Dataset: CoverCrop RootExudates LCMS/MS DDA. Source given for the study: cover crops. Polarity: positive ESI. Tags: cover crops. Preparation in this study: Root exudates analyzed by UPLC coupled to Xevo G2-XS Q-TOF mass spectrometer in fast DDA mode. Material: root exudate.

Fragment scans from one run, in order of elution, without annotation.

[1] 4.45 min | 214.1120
Ion m/z|Abundance
86.0606|100
114.0541|42
121.0305|30
168.1461|16
83.0868|13
168.1361|9
96.0439|7
93.0370|6
87.0545|5
90.9043|5
55.0553|4
114.0917|4
83.0804|4
97.0358|3
200.0481|3
169.1494|3
87.0397|3
97.0455|3
68.0535|3
87.0471|2
55.0510|2
98.0322|2

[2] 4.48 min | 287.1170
Ion m/z|Abundance
215.1255|100
269.1805|13
270.1885|12
270.1498|8
245.1270|7
174.1100|6
252.0760|6
216.1312|6
257.1366|5
241.1591|5
104.0333|5
210.0622|5
119.0589|4
187.1059|4
270.1203|4
100.1104|4
235.1316|4
224.1100|4
199.0187|4
255.0701|4
120.0812|3
91.0530|3

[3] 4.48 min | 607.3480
Ion m/z|Abundance
133.0862|100
89.0596|44
177.1115|42
547.3363|33
133.0955|21
265.1605|12
548.3306|9
265.1710|8
87.0433|7
353.2316|6
591.3679|6
87.0496|5
459.2871|5
353.2063|4
529.3180|4
591.3483|3
504.3118|3
548.3534|3
221.1522|3
503.3068|3
175.0956|3
309.1970|3

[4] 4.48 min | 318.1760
Ion m/z|Abundance
300.1975|100
301.2014|21
237.0355|1
218.1150|1
284.2068|1
191.1165|1
208.1917|1
121.0436|1
218.0384|1

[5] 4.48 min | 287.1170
Ion m/z|Abundance
215.1244|100
269.1655|22
188.1013|22
206.1230|21
187.0986|14
153.0726|14
215.1426|13
246.1269|11
133.0973|10
229.0943|10
179.0372|10
270.1489|9
131.0488|8
105.0751|7
139.9995|7
206.1148|7
105.0386|6
136.1149|5
269.1525|5
155.0892|5
248.0618|5
260.1242|5

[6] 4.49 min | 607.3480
Ion m/z|Abundance
133.0863|100
89.0604|39
177.1133|35
547.3358|26
177.1059|12
591.3607|10
221.1402|9
131.0685|7
175.0947|6
309.1872|5
503.3051|5
134.0968|4
327.2096|4
265.1655|4
591.3433|4
295.1341|3
353.2232|3
221.1282|3
88.0399|3
87.0444|3
228.1635|2
283.1780|2

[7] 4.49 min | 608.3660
Ion m/z|Abundance
133.0868|100
89.0601|32
177.1123|29
608.3743|17
221.1423|13
591.3627|11
175.0967|7
131.0723|5
591.3461|4
134.0865|3
178.1154|3
87.0449|3
548.3373|3
265.1615|2
592.3538|2
525.2462|2
548.3232|1
265.1699|1
565.3075|1
415.2562|1
309.2042|1
547.3276|1

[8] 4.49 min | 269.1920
Ion m/z|Abundance
112.1125|100
187.1462|52
158.1155|16
170.1206|16
105.0668|15
224.1107|14
152.1099|9
88.0445|9
83.0910|9
169.1466|8
76.0415|7
169.1314|6
104.0551|6
116.0312|5
142.1341|5
179.0866|5
253.0417|5
100.1157|5
81.0718|5
241.1516|5
88.0372|4
159.1191|4

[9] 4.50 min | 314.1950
Ion m/z|Abundance
172.1333|100
254.2118|31
154.1279|24
233.0750|20
271.1300|17
112.1132|15
174.0716|14
145.0189|12
277.0969|11
218.0991|11
93.0802|11
173.1366|11
293.1404|9
296.1682|9
152.0475|9
154.1193|9
232.1601|8
189.0513|7
196.0871|7
171.0442|6
250.0911|6
179.1090|6

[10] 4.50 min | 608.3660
Ion m/z|Abundance
133.0862|100
89.0602|48
177.1126|35
591.3605|19
608.3739|17
221.1377|10
592.3585|5
175.0970|4
178.1172|3
134.0882|3
131.0699|3
265.1626|2
353.2209|2
87.0457|2
547.3400|2
459.2830|2
309.1977|2
327.1963|1
178.1093|1
131.0804|1
283.1923|1
441.2709|1

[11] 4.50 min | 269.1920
Ion m/z|Abundance
112.1132|100
158.1186|29
170.1191|23
187.1518|21
187.1422|13
251.1564|11
139.1181|11
152.1111|8
102.1223|7
170.0976|7
109.1049|7
113.1223|7
240.0867|7
100.1170|7
142.0580|7
107.0556|6
83.0895|6
170.1630|6
86.0629|6
255.1797|6
88.0419|6
113.1124|6

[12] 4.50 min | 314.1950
Ion m/z|Abundance
172.1339|100
154.1286|28
233.0690|27
112.1107|21
254.2120|20
174.0811|18
271.1304|18
196.0842|16
277.1125|16
154.1197|14
189.0476|14
205.0977|13
173.1396|13
277.0930|9
228.0831|9
114.0929|8
227.1034|8
133.1036|7
145.0207|7
163.0811|7
109.0421|7
218.0965|7

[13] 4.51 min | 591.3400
Ion m/z|Abundance
133.0864|100
89.0603|80
177.1096|26
177.1171|16
591.3368|7
221.1391|7
131.0703|6
134.0853|5
87.0418|3
87.0497|3
233.1651|3
425.1737|3
459.0805|2
117.0870|2
112.1117|2
98.0107|2
138.0981|2
439.2926|2
178.0704|2
441.2578|2
493.7670|2
547.2957|2

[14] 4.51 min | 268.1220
Ion m/z|Abundance
187.1441|100
112.1127|96
131.0843|51
250.1605|48
152.1055|45
186.0929|41
116.0269|36
124.1095|36
158.1195|36
133.1080|28
238.1126|28
79.0534|26
170.1179|25
152.1165|24
112.1195|24
118.0733|24
149.1018|23
233.0763|23
55.0560|22
135.0930|22
198.1299|21
129.0772|19

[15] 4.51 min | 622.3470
Ion m/z|Abundance
133.0862|100
147.0659|46
103.0389|34
89.0592|32
177.1112|32
131.0695|31
221.1404|27
103.0464|22
605.3472|21
406.2044|17
177.1183|17
191.0907|16
163.0956|14
121.0864|13
606.3672|11
235.1232|11
265.1724|11
305.1255|11
605.3324|9
329.2184|9
261.0820|9
323.1685|8

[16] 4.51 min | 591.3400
Ion m/z|Abundance
133.0863|100
89.0603|51
177.1173|28
89.0683|12
131.0670|7
87.0442|5
87.0488|5
221.1375|4
343.1599|3
222.1519|3
474.9677|3
99.0412|3
134.0865|3
134.0951|3
574.2624|3
311.1900|2
573.2653|2
425.1574|2
573.2959|2
447.1811|2
522.9810|2
87.0386|2

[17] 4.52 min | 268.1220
Ion m/z|Abundance
186.0930|100
136.0697|94
162.1361|76
183.0960|65
124.1200|58
250.1668|54
252.1475|54
103.0197|53
152.1020|52
223.0775|50
250.1150|50
236.1438|49
197.0627|47
139.0621|46
153.0058|44
136.0158|43
135.0805|42
114.0725|41
55.0556|40
119.0878|40
127.0686|40
166.9379|38

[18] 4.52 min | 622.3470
Ion m/z|Abundance
133.0868|100
89.0618|56
191.0953|44
605.3486|42
103.0406|39
177.1123|19
235.1169|16
87.0472|14
606.3297|14
119.0735|13
147.0671|12
384.2382|11
177.1211|11
565.7858|10
207.1198|10
523.9221|9
279.1429|9
476.1964|8
563.2809|8
103.0301|8
251.1567|8
117.0920|7

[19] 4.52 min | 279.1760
Ion m/z|Abundance
201.0470|100
197.1290|71
115.0496|63
202.0532|14
69.0452|7
198.1307|5
173.0590|5
198.1417|2
133.1105|1
103.0565|1
261.2089|1
262.1758|1
109.1011|1
151.1165|1
109.9893|1
276.1302|1
155.0897|1
140.0328|1
243.1951|1

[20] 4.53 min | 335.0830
Ion m/z|Abundance
277.0727|100
129.0505|87
254.1461|83
129.0584|52
173.0447|44
115.0068|41
173.0549|34
254.0882|23
112.9956|22
172.0674|22
213.0850|20
253.1569|20
231.0866|20
172.0757|17
317.1646|16
254.1594|16
112.1114|16
140.1040|16
287.1088|15
318.2097|14
215.0581|14
229.0834|14

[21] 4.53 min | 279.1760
Ion m/z|Abundance
201.0476|100
197.1292|73
115.0507|59
69.0469|12
202.0515|9
198.1310|7
173.0536|5
116.0543|4
173.0462|2
151.1352|2
173.0641|2
157.1046|1
123.0042|1
100.1100|1
149.0284|1
202.0399|1
150.0326|1

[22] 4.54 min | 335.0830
Ion m/z|Abundance
129.0517|100
277.0706|70
254.1510|40
173.0462|37
215.0549|26
107.0472|21
172.0742|16
172.0658|14
231.0909|13
174.0627|11
109.0034|10
213.0941|10
115.0068|10
204.0783|9
202.1158|9
149.0180|8
240.0921|7
91.0554|7
278.0756|6
253.1708|6
160.0873|6
84.0882|6

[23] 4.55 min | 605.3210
Ion m/z|Abundance
103.0410|100
133.0880|43
133.0935|37
103.0357|32
177.1153|28
133.0800|28
554.2345|20
89.0628|17
328.1297|16
533.0776|12
87.0440|10
147.0647|10
358.0564|10
462.2019|10
104.0408|9
251.1505|9
543.6494|8
121.0842|7
543.1490|7
165.1016|7
182.9464|7
309.0386|7

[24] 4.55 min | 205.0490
Ion m/z|Abundance
163.0328|100
203.0638|15
136.0197|14
136.0290|6
164.0289|5
151.0425|4
151.0302|4
190.0728|4
164.0356|3
203.0735|3
186.0500|2
109.0143|2
131.0852|2
150.0389|2
188.0390|2
164.0463|2
123.0537|2
149.0318|1
123.0666|1
137.0313|1
84.0057|1
150.0478|1

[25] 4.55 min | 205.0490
Ion m/z|Abundance
163.0328|100
136.0230|22
203.0674|11
151.0374|8
164.0333|4
151.0303|3
123.0573|3
164.0427|2
152.0386|1
175.0379|1
110.0206|1
124.0209|1
137.0265|1
149.0266|1
120.0458|1
178.0632|1

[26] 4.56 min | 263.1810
Ion m/z|Abundance
163.1235|100
81.0454|31
181.1412|16
164.1299|9
181.1284|6
99.0581|4
83.0626|4
165.1467|3
83.0908|3
263.1832|3
82.0464|2
110.1003|2
191.1027|1
99.0494|1
181.1032|1
141.0671|1
136.0739|1
182.1292|1
246.1304|1
82.0384|1
182.1375|1
218.1532|1

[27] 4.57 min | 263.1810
Ion m/z|Abundance
163.1227|100
181.1330|20
81.0496|13
81.0429|12
164.1273|6
83.0632|6
165.1435|6
83.0562|2
164.0457|2
194.1628|2
218.1875|2
181.1051|2
128.0553|2
192.0647|2
111.0975|1
165.1316|1
246.1744|1
81.0697|1
149.0786|1
231.1008|1
83.0862|1
119.0825|1

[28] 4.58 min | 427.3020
Ion m/z|Abundance
210.1526|100
266.2124|55
410.3005|31
283.2410|26
228.1639|22
227.1790|18
265.2278|15
265.2397|15
300.2596|14
300.2706|13
166.1284|12
266.2253|11
410.3211|11
392.2897|11
211.1664|10
227.1917|10
100.1122|9
100.1179|9
267.2115|9
393.2726|8
184.1398|8
290.1103|8

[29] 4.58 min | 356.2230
Ion m/z|Abundance
114.0905|100
96.0858|56
294.1259|47
326.2870|45
100.1143|35
310.1272|29
196.1791|29
207.0966|28
155.1326|28
209.1689|23
207.0711|21
207.1068|19
210.0881|18
148.1301|18
112.1137|18
327.2889|18
326.2738|18
149.0941|16
241.0763|16
213.2077|16
216.1266|15
276.1230|15

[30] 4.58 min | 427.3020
Ion m/z|Abundance
210.1501|100
266.2106|59
392.2936|30
283.2386|28
166.1223|27
228.1580|26
227.1774|25
265.2316|21
300.2658|18
410.2969|18
209.1703|15
267.2139|12
209.1602|11
410.3159|10
100.1137|10
211.1570|9
228.1715|8
228.1866|7
266.2277|7
244.2027|7
301.2696|7
282.2629|7

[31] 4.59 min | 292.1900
Ion m/z|Abundance
91.0533|100
91.0592|61
200.1665|46
209.1352|6
87.0464|5
192.1317|5
137.0666|4
250.1697|4
120.0535|4
107.1196|4
246.1188|3
50.0178|3
194.1555|3
92.0591|3
210.1621|3
205.0183|3
229.1251|3
96.0711|3
121.0658|3
275.1919|3
165.0567|3
154.0814|2

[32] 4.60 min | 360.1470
Ion m/z|Abundance
225.1575|100
260.1401|95
278.1497|94
180.1414|91
232.1395|86
144.1488|84
205.1306|84
129.0710|75
98.0993|73
184.0737|73
199.1148|71
258.1495|70
102.0585|68
261.1744|68
250.1447|68
244.1289|67
269.0374|62
272.0757|62
249.8676|60
230.2363|59
174.0661|57
180.0764|57

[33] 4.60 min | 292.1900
Ion m/z|Abundance
91.0552|100
200.1643|54
200.1797|8
201.1660|8
210.1252|6
107.0577|6
160.1297|5
163.1243|4
105.0398|4
81.0450|3
274.1830|3
180.0874|3
119.0475|3
92.0586|3
127.0536|3
92.0646|3
277.1003|3
164.1286|3
119.0915|3
175.0107|3
211.1076|3
225.0806|3

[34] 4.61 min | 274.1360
Ion m/z|Abundance
98.0240|100
83.0862|51
116.0336|40
98.0307|27
157.0658|27
170.1172|24
256.2238|15
77.0471|15
136.0689|14
182.0100|12
135.0520|12
187.1183|11
199.1275|11
176.0448|10
187.1052|10
111.0450|10
128.0634|9
215.0843|9
151.0034|8
118.0546|8
171.1278|8
192.1035|8

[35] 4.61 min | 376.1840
Ion m/z|Abundance
135.0816|100
209.1178|55
136.0811|7
107.0495|6
210.1237|4
162.0954|4
174.1148|4
216.0898|3
219.9843|3
173.0910|3
173.0997|3
208.1531|2
242.1719|2
74.0649|2
376.1893|2
100.1122|2
151.0929|2
85.0892|2
149.0273|2
207.0595|2
174.0987|2
358.1319|2

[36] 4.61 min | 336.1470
Ion m/z|Abundance
213.0916|100
107.0488|68
107.0554|49
213.1014|25
217.1438|19
300.1845|18
208.1594|17
277.1111|17
172.1172|17
214.1019|15
235.1457|15
244.2101|15
293.1394|15
99.0610|14
131.0059|13
124.0752|13
185.0950|13
301.1576|13
195.0876|12
209.0772|12
112.1115|12
153.0600|12

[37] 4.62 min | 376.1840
Ion m/z|Abundance
135.0802|100
209.1184|92
173.0970|20
135.0918|18
210.1217|9
107.0477|8
161.1024|6
358.2098|5
221.1261|4
117.0774|4
295.1674|4
151.0532|3
335.1645|3
129.0735|3
287.1342|3
208.1320|3
295.1183|3
136.0887|3
261.1553|3
191.1044|3
74.0591|3
136.0760|3

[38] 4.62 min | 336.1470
Ion m/z|Abundance
107.0491|100
213.0896|94
236.1465|32
185.0983|29
236.1595|24
183.0772|22
167.0905|21
238.1293|20
91.0567|20
195.0965|18
268.1393|18
137.0990|16
215.0478|16
209.2073|15
237.1159|15
296.1547|15
172.1237|14
196.0836|14
245.1064|14
98.0996|13
167.0720|13
174.0699|13

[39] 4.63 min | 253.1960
Ion m/z|Abundance
112.1111|100
142.1229|75
112.1179|44
83.0843|18
163.1868|9
154.1210|8
171.1515|8
143.1251|7
192.1466|6
113.1120|6
199.1395|6
91.0586|6
117.0648|5
134.1016|4
195.0953|4
236.1512|4
113.1190|3
120.0910|3
221.1198|3
196.1417|3
207.1298|3
178.0905|3

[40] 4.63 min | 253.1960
Ion m/z|Abundance
112.1129|100
142.1238|49
171.1469|7
143.1283|7
113.1158|7
83.0838|7
172.1609|6
83.0898|5
236.1423|5
60.0454|4
111.0912|4
72.0447|4
154.1284|3
171.1588|2
83.0977|2
93.9904|2
123.0340|2
154.1168|2
150.0545|2
210.0718|2
112.0763|2
226.1227|2

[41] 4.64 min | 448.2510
Ion m/z|Abundance
246.0927|100
154.0910|98
446.0123|90
127.0083|82
114.0954|72
298.0875|72
122.1060|65

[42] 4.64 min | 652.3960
Ion m/z|Abundance
133.0859|100
177.1136|48
89.0614|43
635.3853|31
131.0713|10
221.1381|10
636.3923|9
175.0989|6
87.0451|6
309.1937|6
219.1248|3
178.1170|3
223.1580|3
265.1601|3
134.0938|2
371.2340|2
353.2165|2
265.1711|2
134.0871|2
592.3856|2
90.0646|1
113.0657|1

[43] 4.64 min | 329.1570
Ion m/z|Abundance
89.0629|100
329.1542|58
177.1115|50
144.0781|35
271.1643|35
248.0339|33
133.0845|31
288.9592|31
247.0470|20
98.0937|20
131.0727|20
236.1224|20
243.1856|20
106.0881|19
189.1048|19
311.0620|19
195.0481|19
251.1065|19
100.0374|18
166.1184|18
191.0912|17
129.0681|17

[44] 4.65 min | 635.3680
Ion m/z|Abundance
133.0848|100
177.1137|59
89.0584|50
133.0947|46
635.3619|31
221.1458|10
265.1640|9
131.0709|7
87.0473|7
587.3219|7
175.1004|5
344.1396|5
309.1948|5
335.2010|5
380.4376|4
134.0857|4
447.1487|4
576.2802|4
89.0073|4
317.1259|4
442.2006|3
546.7885|3

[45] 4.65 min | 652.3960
Ion m/z|Abundance
133.0870|100
89.0601|43
177.1134|38
635.3868|25
221.1368|11
265.1647|9
636.3856|6
134.0897|5
175.0956|5
87.0464|4
219.1232|4
309.1928|3
397.2444|3
117.0897|3
175.1051|2
353.2180|2
131.0688|2
591.3654|2
90.0673|2
131.0766|2
415.2635|1
503.3080|1

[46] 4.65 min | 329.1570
Ion m/z|Abundance
329.1544|100
89.0593|76
247.1508|44
231.0327|37
89.0657|32
284.2115|32
128.0368|29
119.0879|29
188.1006|29
133.0927|26
248.1400|24
165.0872|22
312.2112|22
210.1456|20
133.0815|18
87.0433|17
289.2161|17
176.1580|16
256.2186|16
233.1274|16
97.9792|15
141.1455|15

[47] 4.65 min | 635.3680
Ion m/z|Abundance
133.0869|100
89.0590|44
177.1126|33
619.8364|7
175.1017|6
134.0899|6
531.1758|5
319.1793|4
594.1113|4
221.1430|4
307.1775|4
530.8538|4
175.0916|3
87.0421|3
311.2080|3
161.1173|3
610.0899|3
505.3245|3
265.1638|3
618.1555|3
592.2386|2
415.3343|2

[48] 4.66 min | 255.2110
Ion m/z|Abundance
156.1368|100
100.1118|74
156.1474|53
100.1178|49
83.0844|36
155.1514|36
238.1542|25
138.1358|21
238.1645|20
238.2196|18
70.0727|16
152.0697|15
95.0856|13
155.1454|12
187.0965|12
121.1052|12
69.0689|12
93.0704|11
83.0908|11
173.1626|11
82.0651|11
121.0983|11

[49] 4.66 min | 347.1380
Ion m/z|Abundance
330.2078|100
284.2057|14
91.0579|4
265.1534|4
256.1898|4
210.1219|3
231.1554|3
219.1032|3
149.0241|3
258.1548|3
284.1917|2
137.0609|2
307.1690|2
330.2520|2
174.1400|2
221.1451|2
240.1048|2
195.0738|2
168.0713|2
250.1690|2
116.0243|2
306.1984|2

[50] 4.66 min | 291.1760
Ion m/z|Abundance
209.1293|100
127.0506|64
163.1231|38
81.0469|32
127.0579|21
163.1328|11
81.0410|9
209.0368|6
210.1298|5
128.0504|3
141.0893|3
151.1237|3
163.0380|2
192.0884|2
109.0464|2
182.1551|2
151.1321|2
210.1239|2
164.1311|2
231.1392|2
192.1035|2
126.0625|1

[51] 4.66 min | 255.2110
Ion m/z|Abundance
156.1394|100
100.1124|56
238.1615|26
83.0855|19
157.1424|14
155.1546|13
121.1101|9
238.2196|8
93.0673|7
173.1632|7
121.0999|6
138.1311|6
157.1497|6
138.1397|6
239.2191|5
69.0707|5
83.0921|5
91.0561|5
79.0528|5
238.2064|4
213.1626|4
95.0870|4

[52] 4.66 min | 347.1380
Ion m/z|Abundance
330.2067|100
284.2008|13
184.1496|3
254.1889|3
208.1362|2
266.1544|2
331.2144|2
306.1913|2
265.1535|2
166.0351|2
91.0556|2
302.0309|2
151.0390|2
188.1559|1
256.1956|1
330.2495|1
145.1459|1
266.1829|1
149.0231|1
266.1718|1
137.0336|1
128.9691|1

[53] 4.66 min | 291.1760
Ion m/z|Abundance
209.1295|100
127.0502|60
163.1232|53
81.0445|45
210.1342|7
209.0393|6
164.1262|4
210.1444|4
109.0414|3
141.0909|2
142.0730|2
164.1394|2
200.1684|2
128.0548|2
177.1450|2
165.0695|2
210.1237|2
231.1834|2
151.1301|2
129.0644|2
137.0966|2
143.0020|2

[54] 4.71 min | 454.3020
Ion m/z|Abundance
241.1920|100
196.1372|11
348.2429|10
242.1889|9
374.2084|9
437.2747|9
242.2029|8
381.1955|7
297.2360|6
230.1452|6
173.0102|5
182.1154|5
323.2389|5
437.0532|5
345.7635|5
391.1864|5
397.1360|5
185.1228|5
326.2794|5
436.2900|5
149.0156|4
173.0854|4

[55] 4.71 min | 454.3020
Ion m/z|Abundance
241.1934|100
393.2019|28
218.9918|27
372.1437|25
410.1261|24
419.2245|22
340.7489|21
303.1704|20
437.1752|20
312.0647|19
414.1953|18
214.1424|17
400.1555|15
409.3204|15
322.1501|15
419.2350|14
438.1067|14
296.0945|13
312.9177|12
413.2270|12
304.1298|12
308.1028|12

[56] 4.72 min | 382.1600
Ion m/z|Abundance
300.1498|100
100.1153|83
207.0709|82
96.0881|81
365.2878|77
112.1122|71
321.1539|71
347.1913|68
364.2010|68
193.0607|67
83.0877|66
283.1356|62
162.0652|60
364.2467|59
129.0117|56
133.0879|52
203.1439|51
251.0996|51
281.1324|51
297.1111|51
120.8853|48
300.1051|47

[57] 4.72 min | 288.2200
Ion m/z|Abundance
270.2436|100
271.2444|29
155.0342|17
102.0917|14
88.0732|10
224.1212|8
106.0959|8
170.1157|7
159.1020|6
106.0828|5
98.1043|5
271.1855|5
226.2151|5
83.0694|5
242.1540|5
177.0866|5
127.1077|5
252.1831|5
270.1515|4
198.0272|4
207.1142|4
173.0410|4

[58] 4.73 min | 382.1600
Ion m/z|Abundance
184.1765|100
224.1484|89
213.0341|70
125.0473|69
208.1025|61
348.2227|55
143.0867|51
247.1447|48
300.1009|45
340.2628|45
133.0882|43
280.2157|43
283.1676|40
311.1258|40
151.0662|39
136.0397|38
152.0517|36
156.0333|36
212.0880|36
295.0068|36
154.0521|35
269.1558|35

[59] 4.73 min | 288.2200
Ion m/z|Abundance
270.2455|100
270.2589|34
231.0855|24
271.1820|23
106.0917|22
197.1358|21
102.0907|21
88.0764|15
206.0813|14
173.0451|13
224.1597|11
107.0840|11
134.0957|11
117.0705|10
158.0947|10
161.0361|9
207.1155|9
162.8974|9
148.0586|9
199.1357|9
109.1039|8
155.0324|8

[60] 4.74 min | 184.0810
Ion m/z|Abundance
168.0828|100
169.0889|90
182.0976|34
157.0877|17
167.0739|16
154.0650|16
157.0977|16
153.0594|12
156.0777|12
128.0670|11
115.0551|11
143.0738|10
128.0586|9
127.0541|8
84.9602|8
182.1087|6
141.0716|6
154.0740|6
130.0676|5
156.0871|5
129.0677|5
127.0623|4

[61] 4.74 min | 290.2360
Ion m/z|Abundance
272.2573|100
209.1334|57
272.2753|33
118.0875|27
208.1351|25
209.1209|23
88.0772|21
272.2002|20
199.1485|20
174.1006|18
102.0930|18
151.1250|16
105.0747|14
211.1133|14
81.0748|13
231.8705|13
129.9770|13
199.1375|12
195.0860|12
69.0494|12
188.1147|12
228.2355|11

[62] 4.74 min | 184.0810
Ion m/z|Abundance
168.0798|100
169.0865|61
128.0623|30
169.0962|29
182.0945|22
157.0873|21
154.0671|20
168.0907|17
182.1052|11
141.0733|10
156.0796|10
167.0808|8
143.0729|8
127.0527|8
158.0915|5
157.0977|5
98.9651|5
181.0880|5
144.0833|4
167.0726|4
144.0765|4
145.0877|4

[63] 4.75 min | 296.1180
Ion m/z|Abundance
214.1226|100
215.1263|16
199.1000|14
214.0849|11
255.0614|7
260.1302|6
241.1747|5
69.0482|5
121.1078|5
179.0927|4
183.1385|4
278.1674|4
214.1003|4
70.0471|4
138.0328|4
215.1067|4
200.1048|4
256.0687|4
180.1824|3
113.9821|3
114.0930|3
235.0737|3
